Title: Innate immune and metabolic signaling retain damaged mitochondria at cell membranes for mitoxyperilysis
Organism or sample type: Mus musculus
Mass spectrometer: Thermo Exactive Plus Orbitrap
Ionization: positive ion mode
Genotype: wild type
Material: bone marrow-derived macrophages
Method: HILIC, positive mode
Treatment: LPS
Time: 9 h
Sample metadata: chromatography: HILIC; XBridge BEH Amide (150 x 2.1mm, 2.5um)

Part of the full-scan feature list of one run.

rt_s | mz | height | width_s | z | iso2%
795 | 286.1499 | 3.5e5 | 12 | - | -
795 | 155.1540 | 3.0e5 | 12 | - | -
795 | 204.1492 | 2.8e5 | 50 | - | -
795 | 164.1389 | 2.4e5 | 21 | - | -
795 | 452.0435 | 2.4e5 | 12 | - | -
795 | 237.0979 | 2.3e5 | 78 | - | -
797 | 715.0612 | 2.6e6 | 97 | - | -
797 | 368.1725 | 1.6e6 | 24 | 1 | -
797 | 139.0498 | 1.5e6 | 31 | 1 | -
797 | 137.0031 | 1.4e6 | 24 | - | -
797 | 496.1775 | 8.9e5 | 12 | - | -
797 | 719.0554 | 7.0e5 | 92 | - | -
797 | 271.0913 | 6.1e5 | 31 | - | -
797 | 137.0290 | 4.9e5 | 17 | - | -
797 | 90.0630 | 4.5e5 | 90 | - | -
797 | 137.0621 | 4.2e5 | 28 | - | -
797 | 712.0641 | 2.3e5 | 85 | - | -
797 | 99.0915 | 2.2e5 | 9 | - | -
799 | 86.0963 | 2.1e6 | 12 | - | -
799 | 354.1759 | 6.3e5 | 9 | - | -
799 | 259.2049 | 2.4e5 | 144 | - | -
802 | 265.1539 | 1.7e6 | 28 | 1 | -
802 | 60.0446 | 1.4e6 | 96 | - | -
802 | 266.1379 | 7.3e5 | 9 | - | -
802 | 371.3144 | 3.8e5 | 337 | 1 | -
802 | 197.1646 | 3.6e5 | 12 | - | -
804 | 110.0347 | 1.1e6 | 7 | - | -
804 | 160.0754 | 9.3e5 | 9 | - | -
804 | 184.1694 | 8.7e5 | 14 | - | -
804 | 102.0912 | 4.0e5 | 14 | - | -
806 | 138.1275 | 1.7e6 | 12 | - | -
806 | 559.3433 | 1.5e6 | 12 | 1 | -
806 | 137.0882 | 1.5e6 | 19 | - | -
806 | 733.9558 | 3.7e5 | 26 | 2 | -
806 | 88.0504 | 2.3e5 | 9 | - | -
806 | 137.0661 | 2.2e5 | 28 | - | -
806 | 137.0248 | 2.2e5 | 17 | - | -
806 | 397.0435 | 2.1e5 | 92 | - | -
809 | 391.0523 | 1.3e6 | 118 | - | -
809 | 336.1365 | 1.2e6 | 19 | 1 | -
809 | 123.1167 | 9.2e5 | 12 | - | -
809 | 141.1021 | 4.3e5 | 19 | - | -
809 | 112.0756 | 3.1e5 | 17 | - | -
809 | 136.0376 | 2.3e5 | 31 | - | -
811 | 137.1070 | 5.7e5 | 28 | - | -
811 | 185.1282 | 5.5e5 | 17 | - | -
811 | 206.1747 | 5.4e5 | 12 | - | -
811 | 155.1176 | 4.4e5 | 19 | - | -
811 | 140.1262 | 2.8e5 | 31 | - | -
811 | 71.0370 | 2.4e5 | 78 | - | -
811 | 181.1332 | 2.2e5 | 28 | - | -
811 | 204.1227 | 2.1e5 | 12 | - | -
814 | 210.1961 | 1.3e6 | 31 | - | -
814 | 132.1017 | 5.5e5 | 31 | - | -
814 | 181.1625 | 4.4e5 | 330 | - | -
814 | 182.1649 | 4.2e5 | 31 | - | -
814 | 307.0429 | 3.5e5 | 26 | - | -
814 | 140.1067 | 2.9e5 | 28 | - | -
814 | 657.2326 | 2.3e5 | 14 | - | -
814 | 692.9163 | 2.2e5 | 14 | 2 | -
816 | 559.1492 | 2.7e6 | 14 | 1 | -
816 | 204.0864 | 2.3e6 | 40 | 1 | -
816 | 689.8915 | 1.4e6 | 9 | 2 | -
816 | 110.0348 | 1.1e6 | 12 | - | -
816 | 270.0849 | 1.1e6 | 31 | - | -
816 | 292.1018 | 1.1e6 | 17 | 1 | -
816 | 281.1156 | 1.1e6 | 9 | - | -
816 | 669.8963 | 8.5e5 | 12 | 2 | -
816 | 680.8858 | 6.8e5 | 12 | 2 | -
816 | 700.8823 | 6.2e5 | 12 | 2 | -
816 | 143.1178 | 5.6e5 | 19 | - | -
816 | 244.1537 | 5.4e5 | 9 | - | -
816 | 819.2847 | 5.3e5 | 14 | 1 | -
816 | 513.2659 | 4.6e5 | 19 | - | -
816 | 328.1371 | 3.9e5 | 28 | - | -
816 | 712.3750 | 3.1e5 | 12 | - | -
816 | 154.1336 | 2.7e5 | 12 | - | -
816 | 96.0806 | 2.4e5 | 31 | - | -
816 | 67.0289 | 2.4e5 | 21 | - | -
816 | 700.5692 | 2.4e5 | 14 | - | -
818 | 274.0913 | 1.6e6 | 17 | - | -
818 | 267.0716 | 1.4e6 | 31 | 1 | -
818 | 137.0034 | 1.3e6 | 9 | - | -
818 | 285.0820 | 8.3e5 | 33 | - | -
818 | 707.0730 | 3.8e5 | 85 | - | -
818 | 137.0909 | 2.6e5 | 28 | - | -
821 | 711.0671 | 2.9e6 | 97 | - | -
821 | 717.0583 | 1.6e6 | 94 | - | -
821 | 157.1334 | 1.5e6 | 21 | - | -
821 | 173.1646 | 8.7e5 | 9 | - | -
821 | 714.0610 | 2.9e5 | 85 | - | -
821 | 720.9476 | 2.7e5 | 33 | 2 | -
821 | 146.1174 | 2.5e5 | 21 | - | -
821 | 721.0524 | 2.4e5 | 87 | - | -
821 | 552.0591 | 2.2e5 | 82 | - | -
823 | 709.0701 | 1.5e6 | 97 | - | -
823 | 501.0530 | 6.3e5 | 47 | - | -
823 | 104.1179 | 6.1e5 | 9 | - | -
823 | 450.0468 | 5.7e5 | 92 | - | -
823 | 60.0809 | 4.3e5 | 14 | - | -
823 | 104.0946 | 4.0e5 | 7 | - | -
823 | 104.0955 | 3.1e5 | 7 | - | -
823 | 234.0402 | 2.2e5 | 120 | - | -
825 | 243.1828 | 2.0e6 | 9 | - | -
825 | 448.0497 | 1.5e6 | 85 | - | -
825 | 419.3144 | 1.4e6 | 376 | - | -
825 | 499.0560 | 8.3e5 | 47 | - | -
825 | 389.0553 | 6.2e5 | 104 | - | -
825 | 136.0755 | 6.1e5 | 14 | - | -
825 | 495.0618 | 2.3e5 | 45 | - | -
828 | 446.0527 | 2.4e6 | 87 | - | -
828 | 444.0556 | 2.1e6 | 85 | - | -
828 | 104.0790 | 9.5e5 | 10 | - | -
828 | 442.0586 | 8.0e5 | 85 | - | -
828 | 503.0501 | 3.7e5 | 45 | - | -
828 | 553.0581 | 2.5e5 | 24 | - | -
828 | 339.0462 | 2.4e5 | 125 | - | -
830 | 368.1594 | 2.5e5 | 10 | - | -
833 | 152.0565 | 2.9e6 | 24 | - | -
835 | 533.3553 | 6.1e5 | 24 | 2 | -
835 | 232.0431 | 4.4e5 | 104 | - | -
835 | 127.1229 | 4.3e5 | 10 | - | -
835 | 159.1491 | 4.2e5 | 28 | - | -
835 | 88.0635 | 3.8e5 | 80 | - | -
835 | 157.0971 | 3.4e5 | 7 | - | -
835 | 84.0807 | 3.1e5 | 12 | - | -
835 | 89.0708 | 2.7e5 | 12 | - | -
837 | 342.0432 | 2.5e6 | 128 | - | -
837 | 285.0462 | 2.1e6 | 106 | - | -
837 | 283.0491 | 1.3e6 | 120 | - | -
837 | 287.0432 | 1.2e6 | 106 | - | -
837 | 344.0403 | 5.9e5 | 132 | - | -
837 | 309.1371 | 5.3e5 | 10 | - | -
837 | 524.3499 | 4.4e5 | 29 | 2 | -
837 | 289.0402 | 4.4e5 | 120 | - | -
837 | 199.1803 | 3.7e5 | 10 | - | -
837 | 114.0661 | 3.5e5 | 40 | - | -
837 | 187.0534 | 3.2e5 | 28 | - | -
837 | 614.3801 | 2.8e5 | 21 | 2 | -
837 | 105.0900 | 2.5e5 | 97 | - | -
840 | 60.0559 | 6.9e5 | 12 | - | -
840 | 117.1022 | 4.3e5 | 9 | - | -
840 | 88.0869 | 2.6e5 | 19 | - | -
842 | 304.1647 | 2.5e6 | 12 | 1 | -
842 | 116.0818 | 1.5e6 | 9 | - | -
842 | 120.1017 | 1.2e6 | 19 | - | -
842 | 181.0374 | 1.0e6 | 106 | - | -
845 | 296.9919 | 5.2e5 | 7 | - | -
845 | 230.0461 | 3.1e5 | 137 | - | -
845 | 461.2533 | 2.2e5 | 12 | - | -
847 | 137.0709 | 2.9e6 | 9 | - | -
847 | 155.9741 | 2.3e6 | 54 | 1 | 23
847 | 238.0930 | 2.2e6 | 12 | 1 | -
847 | 131.9297 | 2.2e6 | 56 | - | -
847 | 334.1123 | 2.0e6 | 14 | 1 | -
847 | 172.9562 | 2.0e6 | 56 | 1 | -
847 | 197.0006 | 1.1e6 | 61 | - | -
847 | 102.0913 | 1.0e6 | 12 | - | -
847 | 146.9802 | 5.7e5 | 23 | - | -
847 | 496.1654 | 5.5e5 | 12 | - | -
847 | 862.6207 | 4.5e5 | 12 | 1 | -
847 | 184.9328 | 4.4e5 | 32 | - | -
847 | 253.0281 | 3.1e5 | 35 | - | -
847 | 186.9299 | 3.1e5 | 42 | - | -
847 | 175.0865 | 3.0e5 | 9 | - | -
847 | 173.9846 | 2.9e5 | 40 | - | -
847 | 515.1687 | 2.6e5 | 12 | - | -
847 | 220.0825 | 2.3e5 | 14 | - | -
849 | 221.0917 | 9.5e5 | 14 | - | -
849 | 118.1226 | 7.1e5 | 12 | - | -
849 | 133.9267 | 6.9e5 | 54 | - | -
849 | 91.0537 | 6.2e5 | 9 | - | -
849 | 113.9636 | 4.9e5 | 74 | - | -
849 | 245.1894 | 3.1e5 | 82 | - | -
849 | 98.9753 | 2.3e5 | 37 | - | -
849 | 300.9852 | 2.3e5 | 12 | - | -
851 | 263.1417 | 2.4e6 | 11 | 1 | -
851 | 87.0916 | 2.0e6 | 28 | - | -
851 | 150.1124 | 1.6e6 | 9 | - | -
851 | 170.0598 | 1.4e6 | 11 | - | -
851 | 144.9820 | 1.4e6 | 23 | - | -
851 | 403.2315 | 1.2e6 | 385 | - | -
851 | 296.9927 | 1.2e6 | 11 | 1 | 56
851 | 245.0585 | 1.0e6 | 23 | - | -
851 | 130.0650 | 9.1e5 | 16 | - | -
851 | 143.0727 | 8.7e5 | 14 | - | -
851 | 118.0862 | 8.2e5 | 42 | - | -
851 | 294.9922 | 7.7e5 | 14 | - | -
851 | 120.0456 | 7.5e5 | 14 | - | -
851 | 129.1021 | 7.3e5 | 11 | - | -
851 | 223.0139 | 6.6e5 | 25 | - | -
851 | 70.0651 | 6.5e5 | 30 | - | -
851 | 156.9839 | 6.2e5 | 54 | - | -
851 | 189.0677 | 5.7e5 | 11 | - | -
851 | 133.9301 | 5.4e5 | 56 | - | -
851 | 142.0650 | 5.0e5 | 16 | - | -
851 | 140.0018 | 4.9e5 | 73 | - | -
851 | 206.0939 | 4.9e5 | 14 | - | -
851 | 160.0755 | 4.8e5 | 9 | - | -
851 | 166.1419 | 4.0e5 | 21 | - | -
